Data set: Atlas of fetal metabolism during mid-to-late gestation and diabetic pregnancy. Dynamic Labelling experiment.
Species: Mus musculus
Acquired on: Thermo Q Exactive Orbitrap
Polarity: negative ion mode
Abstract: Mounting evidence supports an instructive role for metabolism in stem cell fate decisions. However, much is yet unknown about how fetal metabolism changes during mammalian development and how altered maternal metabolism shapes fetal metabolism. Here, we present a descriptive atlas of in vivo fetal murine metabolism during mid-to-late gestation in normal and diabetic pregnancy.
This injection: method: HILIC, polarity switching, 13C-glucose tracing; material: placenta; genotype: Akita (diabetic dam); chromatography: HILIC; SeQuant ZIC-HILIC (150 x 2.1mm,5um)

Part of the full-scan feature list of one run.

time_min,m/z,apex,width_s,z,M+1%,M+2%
5.44,262.8768,2.8e4,35,-,-,-
5.44,438.7698,2.7e4,35,-,-,-
5.44,577.6498,2.6e4,20,-,-,-
5.44,326.8141,2.6e4,26,-,-,-
5.44,238.8965,2.6e4,35,-,-,-
5.44,636.6190,2.5e4,26,-,-,-
5.44,614.6369,2.4e4,23,-,-,-
5.44,322.8401,2.0e4,19,-,-,-
5.44,310.8376,1.7e4,23,-,-,-
5.44,224.8822,1.5e4,26,-,-,-
5.44,82.9732,1.5e4,29,-,-,-
5.49,303.8249,1.4e5,29,-,-,-
5.49,214.1072,8.0e4,19,-,-,-
5.49,143.0447,5.1e4,19,-,-,-
5.49,150.0658,4.9e4,101,-,-,-
5.49,348.0856,4.6e4,23,-,-,-
5.49,116.9624,4.1e4,38,-,-,-
5.49,107.0429,3.7e4,100,-,-,-
5.49,141.9533,3.3e4,32,-,-,-
5.49,303.9654,3.2e4,38,-,-,-
5.49,116.9620,3.0e4,41,-,-,-
5.49,570.6460,2.9e4,32,-,-,-
5.49,263.8709,2.7e4,47,-,-,-
5.49,82.0396,2.6e4,88,-,-,-
5.49,516.6797,2.1e4,16,-,-,-
5.49,179.9092,2.0e4,23,-,-,-
5.49,133.0392,2.0e4,81,-,-,-
5.49,138.0658,1.8e4,32,-,-,-
5.49,200.9079,1.7e4,29,-,-,-
5.55,174.0393,1.5e5,19,-,-,-
5.55,282.9882,1.4e5,13,-,-,-
5.55,411.8995,1.2e5,13,-,-,-
5.55,258.0141,1.2e5,13,-,-,-
5.55,339.9592,1.1e5,13,-,-,-
5.55,357.9312,5.9e4,13,-,-,-
5.55,141.9786,4.2e4,16,-,-,-
5.55,137.0339,3.6e4,29,-,-,-
5.55,233.0767,3.6e4,13,-,-,-
5.55,116.9270,2.6e4,58,-,-,-
5.55,146.0345,2.0e4,113,-,-,-
5.55,169.1220,1.9e4,120,-,-,-
5.60,366.7585,2.1e5,25,-,-,-
5.60,163.0386,1.9e5,16,-,-,-
5.60,291.9541,1.8e5,13,-,-,-
5.60,296.8158,1.6e5,22,-,-,-
5.60,368.7565,1.3e5,25,-,-,-
5.60,350.7848,1.2e5,25,-,-,-
5.60,448.7041,1.1e5,13,-,-,-
5.60,164.0373,9.2e4,10,-,-,-
5.60,450.7018,8.8e4,13,-,-,-
5.60,119.0487,8.3e4,13,-,-,-
5.60,375.7591,6.8e4,22,-,-,-
5.60,256.0584,6.7e4,25,-,-,-
5.60,506.6656,4.4e4,19,-,-,-
5.60,177.0391,3.9e4,16,-,-,-
5.60,417.1783,2.9e4,19,-,-,-
5.60,194.0670,2.4e4,13,-,-,-
5.65,230.8443,2.0e5,22,-,-,-
5.65,191.0548,1.8e5,12,-,-,-
5.65,386.7222,1.5e5,16,-,-,-
5.65,212.8728,1.4e5,22,-,-,-
5.65,260.9424,1.3e5,12,-,-,-
5.65,187.1074,1.1e5,16,-,-,-
5.65,99.9347,1.1e5,22,-,-,-
5.65,168.0169,8.9e4,12,-,-,-
5.65,124.0137,8.0e4,12,-,-,-
5.65,189.0016,6.7e4,12,-,-,-
5.65,245.1130,6.2e4,35,-,-,-
5.65,370.7472,5.9e4,12,-,-,-
5.65,342.8874,4.6e4,13,-,-,-
5.65,211.0824,4.5e4,16,-,-,-
5.65,377.7566,4.3e4,22,-,-,-
5.65,101.9317,3.4e4,16,-,-,-
5.65,232.8423,3.2e4,16,-,-,-
5.65,115.9296,3.1e4,16,-,-,-
5.65,311.7799,3.0e4,12,-,-,-
5.65,118.9504,2.8e4,12,-,-,-
5.65,369.7432,2.6e4,12,-,-,-
5.65,221.8732,2.3e4,16,-,-,-
5.65,367.7458,2.2e4,12,-,-,-
5.65,198.0770,2.0e4,51,-,-,-
5.70,322.7427,2.1e5,12,-,-,-
5.70,302.7794,2.0e5,16,-,-,-
5.70,246.0561,2.0e5,12,-,-,-
5.70,320.7454,1.7e5,12,-,-,-
5.70,304.7776,1.7e5,16,-,-,-
5.70,115.9472,1.1e5,16,-,-,-
5.70,324.7401,1.1e5,12,-,-,-
5.70,378.7093,1.0e5,12,-,-,-
5.70,196.0637,1.0e5,12,-,-,-
5.70,230.8389,9.7e4,12,-,-,-
5.70,248.9560,9.4e4,12,-,-,-
5.70,172.9843,8.8e4,16,-,-,-
5.70,149.0441,8.8e4,19,-,-,-
5.70,232.8362,8.1e4,12,-,-,-
5.70,376.7117,7.6e4,12,-,-,-
5.70,250.8078,7.5e4,12,-,-,-
5.70,239.9859,7.4e4,16,-,-,-
5.70,286.8056,7.2e4,12,-,-,-
5.70,208.9612,6.9e4,9,-,-,-
5.70,460.6545,6.7e4,12,-,-,-
5.70,288.8034,6.7e4,12,-,-,-
5.70,156.9063,6.3e4,16,-,-,-
5.70,98.9654,6.1e4,12,-,-,-
5.70,458.6572,4.9e4,12,-,-,-
5.70,388.7198,4.8e4,12,-,-,-
5.70,444.6821,4.1e4,12,-,-,-
5.70,190.8908,4.0e4,16,-,-,-
5.70,462.6519,4.0e4,12,-,-,-
5.70,74.9604,3.6e4,16,-,-,-
5.70,360.7378,3.4e4,12,-,-,-
5.70,516.6195,3.0e4,12,-,-,-
5.70,232.0928,3.0e4,38,-,-,-
5.70,241.9829,2.9e4,12,-,-,-
5.70,158.0807,2.3e4,22,-,-,-
5.76,136.9212,1.9e5,22,-,-,-
5.76,174.8774,1.7e5,19,-,-,-
5.76,187.9872,1.7e5,16,-,-,-
5.76,96.9683,1.5e5,12,-,-,-
5.76,228.9922,1.4e5,12,-,-,-
5.76,134.8931,1.0e5,12,-,-,-
5.76,272.8369,9.9e4,19,-,-,-
5.76,210.9816,8.5e4,22,-,-,-
5.76,132.8663,7.8e4,29,-,-,-
5.76,248.0530,6.9e4,12,-,-,-
5.76,214.8700,6.5e4,19,-,-,-
5.76,173.0806,6.4e4,22,-,-,-
5.76,134.8636,4.1e4,29,-,-,-
5.76,306.7751,3.5e4,12,-,-,-
5.76,158.9033,2.6e4,12,-,-,-
5.76,176.8754,2.4e4,12,-,-,-
5.81,282.9980,1.8e5,16,-,-,-
5.81,320.0389,9.5e4,19,-,-,-
5.81,131.0448,4.5e4,31,-,-,-
5.81,166.0451,2.3e4,126,-,-,-
5.81,115.0507,1.8e4,25,-,-,-
5.86,214.0110,1.5e5,13,-,-,-
5.86,200.9405,1.1e5,22,-,-,-
5.86,116.9538,4.9e4,54,-,-,-
5.86,191.0660,4.2e4,16,-,-,-
5.86,303.9656,3.2e4,16,-,-,-
5.91,496.7094,2.1e5,16,-,-,-
5.91,204.9119,2.1e5,22,-,-,-
5.91,156.9505,2.1e5,22,-,-,-
5.91,298.8604,2.0e5,22,-,-,-
5.91,254.8706,2.0e5,22,-,-,-
5.91,360.7958,1.9e5,16,-,-,-
5.91,141.9721,1.9e5,106,-,-,-
5.91,278.8507,1.9e5,22,-,-,-
5.91,338.8138,1.7e5,19,-,-,-
5.91,119.0001,1.7e5,87,-,-,-
5.91,240.8563,1.7e5,25,-,-,-
5.91,210.8807,1.7e5,22,-,-,-
5.91,341.8190,1.6e5,25,-,-,-
5.91,474.7277,1.5e5,16,-,-,-
5.91,219.8809,1.5e5,25,-,-,-
5.91,260.8786,1.5e5,22,-,-,-
5.91,436.7717,1.4e5,16,-,-,-
5.91,342.8239,1.3e5,25,-,-,-
5.91,514.6811,1.3e5,16,-,-,-
5.91,194.9067,1.2e5,22,-,-,-
5.91,439.7383,1.2e5,16,-,-,-
5.91,359.7912,1.1e5,16,-,-,-
5.91,416.7622,1.1e5,16,-,-,-
5.91,320.8422,1.0e5,19,-,-,-
5.91,98.9471,1.0e5,25,-,-,-
5.91,203.9071,9.4e4,25,-,-,-
5.91,74.9664,9.1e4,103,-,-,-
5.91,401.7825,8.7e4,16,-,-,-
5.91,270.8476,8.4e4,25,-,-,-
5.91,287.8510,8.1e4,19,-,-,-
5.91,476.7256,8.1e4,13,-,-,-
5.91,423.7646,8.0e4,16,-,-,-
5.91,498.7076,7.4e4,13,-,-,-
5.91,568.6492,7.0e4,13,-,-,-
5.91,398.7901,7.0e4,16,-,-,-
5.91,218.9126,6.8e4,28,-,-,-
5.91,140.9381,6.6e4,28,-,-,-
5.91,296.8228,6.3e4,16,-,-,-
5.91,392.7825,6.2e4,13,-,-,-
5.91,317.8215,6.2e4,16,-,-,-
5.91,378.7675,5.6e4,16,-,-,-
5.91,480.7355,5.4e4,13,-,-,-
5.91,231.0201,5.3e4,28,-,-,-
5.91,125.9584,5.2e4,25,-,-,-
5.91,179.9282,5.0e4,31,-,-,-
5.91,269.8790,4.9e4,16,-,-,-
5.91,438.7699,4.4e4,16,-,-,-
5.91,300.8583,4.3e4,25,-,-,-
5.91,536.7274,4.3e4,13,-,-,-
5.91,256.8689,4.2e4,16,-,-,-
5.91,174.9226,3.7e4,25,-,-,-
5.91,263.8710,3.7e4,16,-,-,-
5.91,212.8788,3.5e4,13,-,-,-
5.91,188.9016,3.3e4,82,-,-,-
5.91,325.8454,3.0e4,13,-,-,-
5.91,124.0502,2.7e4,94,-,-,-
5.91,359.9315,2.6e4,13,-,-,-
5.91,173.9617,2.4e4,13,-,-,-
5.91,146.0709,2.3e4,107,-,-,-
